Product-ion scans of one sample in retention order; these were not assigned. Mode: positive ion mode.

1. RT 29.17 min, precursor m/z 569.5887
BEGIN PEAKS
[284.2749,4961];
[285.2861,10000];
[286.2620,5229]
END PEAKS

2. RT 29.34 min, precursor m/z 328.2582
BEGIN PEAKS
[113.0552,305];
[138.0453,424];
[174.9736,508];
[197.1840,342];
[223.2540,480];
[240.2510,319];
[251.0789,2884];
[252.1366,831];
[252.9925,3304];
[255.2470,419];
[267.2275,537];
[268.1937,579];
[269.1218,334];
[283.2968,516];
[284.1110,676];
[286.2105,567];
[292.3251,461];
[293.3015,476];
[298.3226,380];
[300.3450,10000];
[301.2089,333];
[310.3712,7400];
[311.2934,5543]
END PEAKS

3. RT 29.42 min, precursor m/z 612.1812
BEGIN PEAKS
[147.0655,1799];
[149.0448,6860];
[150.0440,1008];
[151.0416,1281];
[167.0557,881];
[221.0844,8120];
[222.0848,2505];
[223.0806,3147];
[225.0430,760];
[239.0957,2155];
[241.0920,1295];
[266.9991,4177];
[267.9983,1440];
[268.9963,3040];
[281.0511,4475];
[282.0516,1782];
[283.0486,3486];
[285.0097,7466];
[286.0097,3511];
[287.0069,5806];
[299.0615,3181];
[300.0614,1179];
[301.0592,2322];
[311.2945,1178];
[312.2979,1630];
[328.9628,948];
[344.9760,888];
[346.9739,1147];
[355.0698,6797];
[356.0709,4229];
[357.0674,10000];
[400.9831,1652];
[401.9854,1799];
[402.9827,4568];
[417.0356,1373];
[420.9932,1484]
END PEAKS

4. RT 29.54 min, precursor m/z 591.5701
BEGIN PEAKS
[183.9617,615];
[284.2988,486];
[294.7207,371];
[306.2758,6978];
[307.2359,10000];
[308.2108,6709];
[429.3860,928];
[452.1969,388];
[479.3744,327];
[488.3038,430];
[503.4565,546];
[506.2288,388];
[507.2783,555];
[510.1840,424];
[517.3764,420];
[528.4070,513];
[531.2739,1311];
[532.4592,739];
[533.4896,1565];
[534.3875,301];
[545.5097,468];
[546.5946,464];
[556.6096,570];
[569.1161,571];
[573.5001,4688];
[574.4632,2360];
[575.4701,505];
[582.3693,350]
END PEAKS

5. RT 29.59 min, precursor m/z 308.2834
BEGIN PEAKS
[98.9592,315];
[198.1186,326];
[273.2591,777];
[291.2678,1774];
[308.2801,10000]
END PEAKS

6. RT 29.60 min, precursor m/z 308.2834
BEGIN PEAKS
[96.0924,404];
[140.1663,320];
[152.1714,738];
[165.0755,630];
[172.1503,582];
[179.2037,490];
[190.8704,398];
[193.2121,589];
[195.1162,433];
[204.0947,356];
[206.0878,337];
[207.1740,1027];
[210.2483,402];
[211.2563,366];
[220.2027,300];
[247.1892,447];
[248.1675,575];
[250.2756,379];
[251.2306,674];
[263.1405,495];
[266.1321,857];
[267.1314,403];
[273.2807,3200];
[290.2435,4200];
[291.2977,10000];
[292.3002,640]
END PEAKS

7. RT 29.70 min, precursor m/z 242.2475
BEGIN PEAKS
[82.0797,310];
[82.9651,886];
[88.0915,652];
[102.1284,1673];
[141.1572,400];
[141.9966,427];
[143.1143,716];
[145.1259,486];
[156.8722,701];
[161.0645,373];
[163.1315,624];
[165.0792,606];
[168.0844,807];
[169.1364,861];
[179.1846,678];
[182.1408,2169];
[184.0136,464];
[186.1877,1019];
[189.1655,486];
[197.0412,885];
[200.1232,1043];
[206.1164,1177];
[207.1455,1704];
[208.2545,595];
[224.1318,6123];
[225.1902,10000]
END PEAKS

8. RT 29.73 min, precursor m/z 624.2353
BEGIN PEAKS
[147.0655,1136];
[149.0449,3557];
[167.0557,414];
[207.0327,2260];
[209.0123,386];
[221.0845,10000];
[225.0432,5698];
[239.0952,3394];
[281.0514,3127];
[295.1032,3462];
[299.0623,2236];
[341.0164,355];
[355.0699,681];
[369.1219,951]
END PEAKS

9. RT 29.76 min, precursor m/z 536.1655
BEGIN PEAKS
[147.0659,1375];
[149.0449,4343];
[167.0553,549];
[221.0844,1517];
[223.0634,891];
[239.0952,479];
[281.0513,10000];
[299.0618,6143];
[326.9659,1355];
[341.0179,1549];
[344.9768,1401];
[359.0289,961];
[395.3518,2167];
[415.0369,4998]
END PEAKS

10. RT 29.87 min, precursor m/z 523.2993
BEGIN PEAKS
[116.9395,1566];
[193.0180,1015];
[221.0549,930];
[309.1934,1138];
[325.1472,4504];
[401.2346,10000];
[463.2926,303];
[505.4491,733]
END PEAKS

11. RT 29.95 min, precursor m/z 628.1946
BEGIN PEAKS
[207.0003,359];
[222.1578,360];
[223.0152,4224];
[225.0519,850];
[241.0025,370];
[297.1605,939];
[341.2775,2006];
[355.0552,2004];
[369.2086,371];
[370.2641,889];
[371.0764,10000];
[372.1492,866];
[389.0222,456];
[445.0917,4517];
[445.9901,326];
[522.3578,360];
[543.1383,739];
[565.4150,327];
[569.8937,338];
[592.6921,815];
[593.3199,2156];
[609.8531,832];
[610.6002,1663];
[611.3467,3699];
[620.2566,427]
END PEAKS

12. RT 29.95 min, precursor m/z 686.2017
BEGIN PEAKS
[147.0657,1587];
[149.0449,4888];
[151.0417,956];
[207.0317,1105];
[221.0845,6660];
[222.0848,2024];
[223.0789,1998];
[225.0432,3926];
[226.0438,1007];
[227.0393,925];
[239.0953,2157];
[240.0954,759];
[266.9983,1283];
[281.0511,2145];
[282.0503,937];
[283.0487,1432];
[285.0096,2142];
[286.0099,725];
[287.0064,1533];
[299.0620,1179];
[301.0592,1019];
[341.0175,9229];
[342.0183,5337];
[343.0156,10000];
[355.0700,5649];
[356.0704,3696];
[357.0677,6470];
[359.0287,6758];
[360.0285,4143];
[361.0260,8354];
[400.9828,914];
[402.9828,1913];
[429.0881,2299];
[430.0898,1619];
[431.0869,5400];
[477.0014,1006]
END PEAKS

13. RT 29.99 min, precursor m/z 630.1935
BEGIN PEAKS
[169.1796,1342];
[223.1272,6157];
[224.0830,2639];
[225.1109,1241];
[227.1460,760];
[299.1875,915];
[337.3127,746];
[341.2762,1180];
[346.3847,728];
[348.2974,886];
[355.1522,963];
[357.2029,1534];
[371.1221,6357];
[372.0762,5186];
[373.1226,10000];
[445.1332,1573];
[446.2722,594];
[447.1620,8052];
[449.4439,813];
[475.2915,580];
[500.5085,728];
[527.6009,948];
[543.5508,1664];
[545.3170,1095];
[564.0983,827];
[567.4371,1201];
[570.5187,835];
[571.9745,790];
[584.7104,666];
[585.7404,1143];
[586.3889,964];
[587.2994,909];
[595.2457,6924];
[611.5460,5332];
[612.6145,6743];
[613.5223,3162]
END PEAKS

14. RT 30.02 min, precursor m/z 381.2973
BEGIN PEAKS
[123.0361,682];
[137.1330,485];
[179.0988,308];
[193.2310,316];
[207.0939,384];
[265.2156,482];
[279.0426,308];
[309.3702,1040];
[321.3507,2371];
[325.2293,460];
[349.3508,587];
[353.3351,463];
[363.3660,10000];
[364.4466,848]
END PEAKS

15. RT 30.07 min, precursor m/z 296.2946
BEGIN PEAKS
[95.0877,314];
[96.9953,320];
[111.1234,367];
[135.0431,365];
[142.0815,415];
[156.1528,343];
[184.1261,432];
[212.1435,321];
[219.1583,305];
[240.2468,326];
[261.2548,4299];
[278.2142,1574];
[279.2618,10000]
END PEAKS

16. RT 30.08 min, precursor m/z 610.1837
BEGIN PEAKS
[147.0658,365];
[149.0450,1300];
[221.0845,3005];
[239.0952,903];
[266.9993,1163];
[281.0514,1957];
[285.0099,2094];
[299.0620,1416];
[344.9770,350];
[355.0703,10000];
[400.9850,1494];
[415.0371,1014];
[418.9953,424]
END PEAKS

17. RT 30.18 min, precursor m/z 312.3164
BEGIN PEAKS
[256.2616,354];
[275.2806,422];
[276.3096,354];
[277.3108,4990];
[294.3212,814];
[295.3247,10000]
END PEAKS

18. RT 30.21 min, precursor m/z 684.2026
BEGIN PEAKS
[147.0657,803];
[149.0450,2622];
[207.0324,803];
[221.0846,4443];
[223.0639,576];
[225.0432,2396];
[239.0953,1375];
[266.9994,922];
[281.0511,1731];
[285.0100,1573];
[295.1037,311];
[299.0620,1177];
[341.0179,10000];
[355.0703,6567];
[359.0288,7212];
[400.9847,1587];
[415.0370,338];
[418.9956,393];
[429.0887,3767];
[475.0038,640]
END PEAKS

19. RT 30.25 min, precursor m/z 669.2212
BEGIN PEAKS
[172.0936,1887];
[295.2281,4057];
[298.2705,2100];
[311.3364,3567];
[357.2968,2128];
[363.1238,3394];
[382.3345,4039];
[447.1989,1997];
[451.6735,1996];
[470.3978,4554];
[484.4332,2199];
[496.2347,3426];
[500.2527,2279];
[521.5123,2048];
[536.4220,2243];
[545.3693,8115];
[553.5807,2253];
[568.0088,1856];
[571.8080,2940];
[585.0173,3071];
[587.3516,3201];
[596.6579,3330];
[601.9952,6129];
[607.1718,1944];
[608.6666,4449];
[609.3439,2546];
[610.8909,4108];
[611.5733,2962];
[613.5139,3236];
[623.5720,5028];
[624.9943,3467];
[626.0245,2994];
[639.5015,1843];
[649.6144,3014];
[651.4823,10000];
[652.4723,1958]
END PEAKS

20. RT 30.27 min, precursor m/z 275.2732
BEGIN PEAKS
[67.0549,413];
[69.0488,275];
[81.0284,1125];
[83.0590,236];
[97.0822,349];
[107.1377,1191];
[109.0638,2251];
[111.1405,387];
[121.0462,2332];
[123.0895,1410];
[135.0530,6509];
[137.0501,1036];
[149.1102,6670];
[151.1891,942];
[163.0988,4036];
[165.2123,1050];
[177.1843,4197];
[179.1165,1125];
[191.1671,3809];
[193.1248,2220];
[205.1872,2764];
[207.2014,395];
[217.2226,303];
[219.1919,3191];
[229.2175,471];
[233.1624,1545];
[247.2350,715];
[257.2250,4944];
[258.1480,282];
[275.2694,10000]
END PEAKS

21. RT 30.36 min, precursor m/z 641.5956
BEGIN PEAKS
[195.0441,1471];
[211.1661,1669];
[267.2454,1300];
[283.0820,3361];
[311.2502,1283];
[320.6555,1250];
[332.2008,5117];
[335.0037,1393];
[357.1213,4950];
[396.3169,1742];
[400.2644,2074];
[409.3542,1925];
[431.4207,1310];
[466.3815,2672];
[467.2522,1735];
[481.5068,1840];
[491.1726,1252];
[501.1934,2253];
[525.5176,2954];
[530.5868,1935];
[542.3384,2122];
[554.4709,2841];
[556.2549,4685];
[557.2755,4104];
[562.3492,1848];
[565.6404,1422];
[567.4012,2307];
[582.6680,5846];
[583.5731,2016];
[585.3512,1385];
[597.5402,2772];
[606.5449,2051];
[611.4167,1464];
[613.6189,2060];
[623.6055,10000];
[624.6308,7538]
END PEAKS

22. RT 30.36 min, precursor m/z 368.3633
BEGIN PEAKS
[96.9974,316];
[106.0864,1031];
[128.9540,372];
[195.0389,370];
[206.9764,676];
[225.0410,375];
[232.1273,341];
[295.2996,624];
[313.2762,338];
[323.3274,736];
[327.0777,973];
[340.3575,10000];
[350.3443,599]
END PEAKS

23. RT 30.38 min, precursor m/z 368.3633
BEGIN PEAKS
[106.0639,843];
[108.0870,417];
[130.0177,524];
[147.0038,778];
[162.1373,507];
[163.1803,645];
[179.1078,433];
[193.1976,425];
[203.1944,477];
[219.0957,753];
[228.0786,600];
[235.2114,1143];
[236.1361,547];
[237.2865,419];
[253.0166,759];
[254.2903,441];
[281.0655,3555];
[284.1099,601];
[287.0204,775];
[294.3336,921];
[295.3483,2086];
[296.2985,1497];
[307.1420,530];
[308.3080,1404];
[309.3225,1405];
[310.3860,1119];
[311.3386,1208];
[322.3188,823];
[325.1989,534];
[326.3792,2008];
[327.0989,1203];
[333.2941,797];
[341.4108,3755];
[350.3469,10000];
[351.4000,4792];
[352.2916,1039]
END PEAKS

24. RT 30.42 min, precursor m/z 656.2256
BEGIN PEAKS
[207.0604,547];
[223.1177,1770];
[297.1335,343];
[355.1086,2148];
[371.1300,10000];
[372.2722,4299];
[388.4756,319];
[389.3235,507];
[390.3584,573];
[445.1690,3206];
[542.3121,614];
[571.2997,355];
[593.2311,2234];
[598.6848,343];
[629.2655,401];
[638.5452,1030];
[639.5482,2834]
END PEAKS

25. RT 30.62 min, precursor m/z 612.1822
BEGIN PEAKS
[147.0657,641];
[149.0449,2124];
[151.0414,361];
[221.0845,3704];
[222.0849,1031];
[223.0809,1289];
[239.0952,1217];
[241.0916,413];
[266.9994,1098];
[267.9992,399];
[268.9962,816];
[281.0513,1771];
[282.0518,794];
[283.0484,1488];
[285.0099,2017];
[286.0099,941];
[287.0071,1410];
[299.0618,1207];
[300.0619,506];
[301.0593,1144];
[346.9747,360];
[355.0703,6587];
[356.0706,4316];
[357.0678,10000];
[400.9845,566];
[401.9845,599];
[402.9832,1915];
[415.0357,473];
[416.0366,388];
[417.0352,1284];
[420.9934,515];
[491.0539,349]
END PEAKS

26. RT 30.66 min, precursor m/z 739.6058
BEGIN PEAKS
[323.1670,785];
[325.2284,901];
[327.3315,1094];
[329.2607,1289];
[359.3594,926];
[378.3558,1216];
[381.1974,2298];
[413.4256,763];
[432.3490,1115];
[434.3315,770];
[455.1436,3138];
[469.4398,733];
[537.6156,917];
[547.3777,1449];
[548.2070,880];
[549.3303,3105];
[550.2983,1843];
[593.4730,1810];
[596.1058,888];
[621.4412,1193];
[641.5961,2108];
[655.5219,1142];
[659.9273,2087];
[677.7995,958];
[678.4800,951];
[679.3986,2485];
[680.5896,1765];
[681.6020,2756];
[684.2338,986];
[693.8859,858];
[696.3123,10000];
[697.3255,1811];
[703.5748,8096];
[704.6367,1605];
[721.4135,3123];
[722.3913,2307]
END PEAKS

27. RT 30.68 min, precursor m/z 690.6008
BEGIN PEAKS
[177.1409,1233];
[184.1128,5723];
[267.0183,1199];
[330.2668,8037];
[331.3860,3606];
[346.1056,1511];
[359.2337,2441];
[381.1676,5327];
[382.4182,1823];
[384.4531,1605];
[385.3024,1585];
[406.3981,1505];
[431.1870,1900];
[432.2187,5226];
[433.2597,8112];
[434.2085,3545];
[435.1465,3965];
[507.4169,1672];
[548.3535,1713];
[589.7923,1746];
[603.6095,1492];
[615.5264,1701];
[616.6472,2355];
[617.7025,2160];
[629.1351,2641];
[630.7565,6457];
[632.6722,3521];
[634.5925,1286];
[643.8948,1769];
[645.5250,1176];
[647.5380,2262];
[655.2485,2045];
[658.3755,1735];
[660.5594,2529];
[672.7110,10000];
[673.6686,7436]
END PEAKS

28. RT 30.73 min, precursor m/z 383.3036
BEGIN PEAKS
[183.1439,487];
[191.1897,421];
[193.1010,545];
[233.0594,502];
[235.2277,518];
[253.2949,399];
[263.1983,666];
[265.2640,377];
[267.3008,304];
[271.3060,459];
[281.2725,561];
[285.2364,409];
[297.1820,346];
[309.1057,1229];
[323.2304,9524];
[324.3441,1081];
[325.2250,461];
[326.2353,807];
[327.2436,1222];
[340.4153,860];
[341.3745,746];
[342.2270,341];
[347.4024,402];
[352.3647,347];
[365.4110,10000]
END PEAKS

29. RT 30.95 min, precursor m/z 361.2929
BEGIN PEAKS
[91.0853,516];
[109.0620,491];
[119.0420,540];
[120.0390,421];
[135.1097,527];
[147.0933,443];
[149.1162,928];
[161.0654,538];
[162.0838,754];
[173.1927,480];
[175.1329,566];
[185.1803,509];
[197.1683,439];
[202.2057,909];
[205.2619,451];
[212.2119,626];
[223.1594,514];
[224.1195,415];
[231.2488,490];
[242.0146,602];
[256.2906,855];
[259.3271,625];
[261.2664,569];
[266.2437,506];
[270.2673,1189];
[275.1776,699];
[277.2976,831];
[287.1243,619];
[291.2843,420];
[301.1373,758];
[312.3563,3535];
[318.2892,688];
[319.1564,518];
[343.3394,10000];
[344.3216,6396];
[345.3722,657]
END PEAKS

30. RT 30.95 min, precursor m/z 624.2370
BEGIN PEAKS
[147.0658,815];
[149.0450,3542];
[167.0556,522];
[207.0328,1825];
[209.0117,332];
[221.0845,10000];
[225.0432,5200];
[239.0952,3110];
[281.0513,2717];
[295.1033,3313];
[299.0619,1842];
[341.0170,301];
[355.0698,732];
[369.1215,878]
END PEAKS

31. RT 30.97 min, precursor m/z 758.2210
BEGIN PEAKS
[147.0656,1150];
[149.0449,4336];
[167.0542,652];
[184.0734,10000];
[207.0337,852];
[221.0845,3179];
[225.0431,1978];
[239.0957,994];
[266.9991,447];
[281.0513,6885];
[285.0092,1175];
[299.0621,4207];
[326.9658,1065];
[341.0181,4604];
[344.9763,1212];
[355.0704,2556];
[359.0291,3367];
[400.9843,324];
[415.0372,2710];
[429.0891,387]
END PEAKS

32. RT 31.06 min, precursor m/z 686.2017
BEGIN PEAKS
[147.0658,1611];
[149.0450,5723];
[207.0331,1236];
[221.0846,6372];
[222.0854,1539];
[223.0796,2209];
[225.0435,4114];
[226.0439,901];
[227.0390,1248];
[239.0954,2059];
[241.0923,770];
[266.9991,1239];
[268.9952,791];
[281.0515,2585];
[283.0493,1085];
[285.0097,2260];
[286.0085,774];
[287.0074,1038];
[299.0627,1677];
[301.0583,867];
[341.0177,9712];
[342.0180,5742];
[343.0158,10000];
[355.0702,6304];
[356.0716,3416];
[357.0678,7388];
[359.0288,7451];
[360.0289,3677];
[361.0262,8267];
[401.9835,855];
[402.9826,2377];
[420.9914,961];
[429.0880,2715];
[430.0895,1935];
[431.0867,5591];
[477.0045,1061]
END PEAKS

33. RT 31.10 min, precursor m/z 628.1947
BEGIN PEAKS
[196.2490,577];
[207.0650,944];
[221.0761,873];
[223.0665,3928];
[225.1588,601];
[241.0929,690];
[269.9220,1429];
[297.0623,3235];
[298.2426,1081];
[299.1019,657];
[341.3427,1736];
[342.3274,1016];
[343.1389,629];
[344.0335,1105];
[355.1493,574];
[369.3846,1436];
[371.0785,10000];
[372.1195,821];
[373.2298,1150];
[389.1344,996];
[439.4723,968];
[445.1632,4932];
[507.5247,576];
[519.0037,647];
[540.6349,844];
[543.3981,919];
[565.4672,1052];
[568.5269,711];
[569.5283,3591];
[570.6161,1542];
[593.2585,2747];
[597.6904,1039];
[610.4901,4519];
[611.5129,9834];
[618.8480,791];
[620.4883,767]
END PEAKS

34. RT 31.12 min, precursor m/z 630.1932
BEGIN PEAKS
[209.0278,1439];
[223.1284,3479];
[225.0481,1722];
[342.3118,2050];
[343.2743,2126];
[350.2211,1603];
[355.1942,1081];
[371.2962,935];
[372.2581,1015];
[373.1921,2052];
[420.4241,1186];
[445.4171,1135];
[446.4493,1234];
[447.5157,858];
[513.4978,1764];
[517.6093,2052];
[525.4038,1539];
[539.5115,2640];
[543.6032,3465];
[545.2421,1869];
[555.1812,1153];
[556.6857,1438];
[566.4083,1260];
[567.6170,1422];
[569.0751,1029];
[570.4463,2400];
[571.4294,859];
[572.5882,1311];
[584.7776,1291];
[585.7461,1549];
[591.1409,1061];
[593.1050,1169];
[595.3407,4766];
[611.5661,4817];
[612.4608,10000];
[613.4846,4711]
END PEAKS

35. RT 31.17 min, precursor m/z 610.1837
BEGIN PEAKS
[147.0659,488];
[149.0450,1368];
[221.0847,3042];
[239.0953,910];
[266.9992,1072];
[281.0515,1959];
[285.0100,2106];
[299.0622,1281];
[344.9769,332];
[355.0704,10000];
[400.9850,1487];
[415.0372,1088];
[418.9959,436]
END PEAKS

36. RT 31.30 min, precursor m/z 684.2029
BEGIN PEAKS
[147.0657,848];
[149.0450,2639];
[167.0554,392];
[207.0325,920];
[221.0846,4822];
[223.0637,565];
[225.0433,2815];
[239.0952,1356];
[266.9994,919];
[281.0514,1864];
[285.0099,1796];
[299.0620,1169];
[341.0180,10000];
[355.0704,7036];
[359.0289,7046];
[400.9850,1583];
[418.9958,376];
[429.0888,3958];
[475.0040,704]
END PEAKS

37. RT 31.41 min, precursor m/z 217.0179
BEGIN PEAKS
[82.9976,331];
[111.0865,1328];
[114.9831,1309];
[129.0569,947];
[129.9772,464];
[137.1220,671];
[147.0904,642];
[154.9609,6055];
[157.0449,3704];
[157.8997,804];
[161.1799,475];
[173.0591,7305];
[174.0374,531];
[175.1362,1332];
[189.1499,775];
[199.0852,10000];
[199.8936,621]
END PEAKS

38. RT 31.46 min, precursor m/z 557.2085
BEGIN PEAKS
[183.0906,1432];
[340.0192,1279];
[538.3898,591];
[539.5878,3052];
[540.2641,10000]
END PEAKS

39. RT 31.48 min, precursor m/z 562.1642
BEGIN PEAKS
[298.2998,306];
[334.3797,400];
[354.1779,337];
[361.3666,3945];
[362.3414,1353];
[406.7295,425];
[421.4890,2181];
[445.5223,507];
[461.4269,517];
[475.3322,490];
[487.3659,331];
[498.5478,1002];
[499.4653,2069];
[501.5238,1293];
[503.5010,410];
[504.4775,486];
[505.4755,553];
[515.4616,411];
[516.6107,2358];
[517.4507,5230];
[518.5852,328];
[527.6120,614];
[540.5879,308];
[543.6540,4419];
[544.5254,10000];
[545.5573,905];
[553.4877,488]
END PEAKS

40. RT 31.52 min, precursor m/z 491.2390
BEGIN PEAKS
[165.0564,1227];
[169.0708,414];
[184.9245,652];
[192.9791,492];
[201.1835,532];
[206.9251,3658];
[309.2693,383];
[313.3188,374];
[329.3652,378];
[349.3937,429];
[350.2672,395];
[362.2859,381];
[375.3611,425];
[379.3120,567];
[389.3319,950];
[391.2841,901];
[403.2623,965];
[406.8975,551];
[414.2635,711];
[417.3886,460];
[419.0479,736];
[431.4318,2516];
[432.5258,422];
[433.4151,2443];
[434.4123,923];
[435.3527,3570];
[443.3906,441];
[446.7614,553];
[455.5591,591];
[459.3874,632];
[463.8844,604];
[472.1522,481];
[473.4800,10000];
[474.4420,1557];
[482.0505,1214];
[489.3274,2856]
END PEAKS

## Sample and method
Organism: Homo sapiens
Mass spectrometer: LTQ Orbitrap Velos
Study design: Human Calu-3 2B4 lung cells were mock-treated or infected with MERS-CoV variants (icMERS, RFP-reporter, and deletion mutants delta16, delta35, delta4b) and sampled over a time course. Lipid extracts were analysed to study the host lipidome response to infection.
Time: 3 hours
Material: Calu-3 2B4 cells
Treatment: mock infection
Method: lipidomics, positive mode
Dataset: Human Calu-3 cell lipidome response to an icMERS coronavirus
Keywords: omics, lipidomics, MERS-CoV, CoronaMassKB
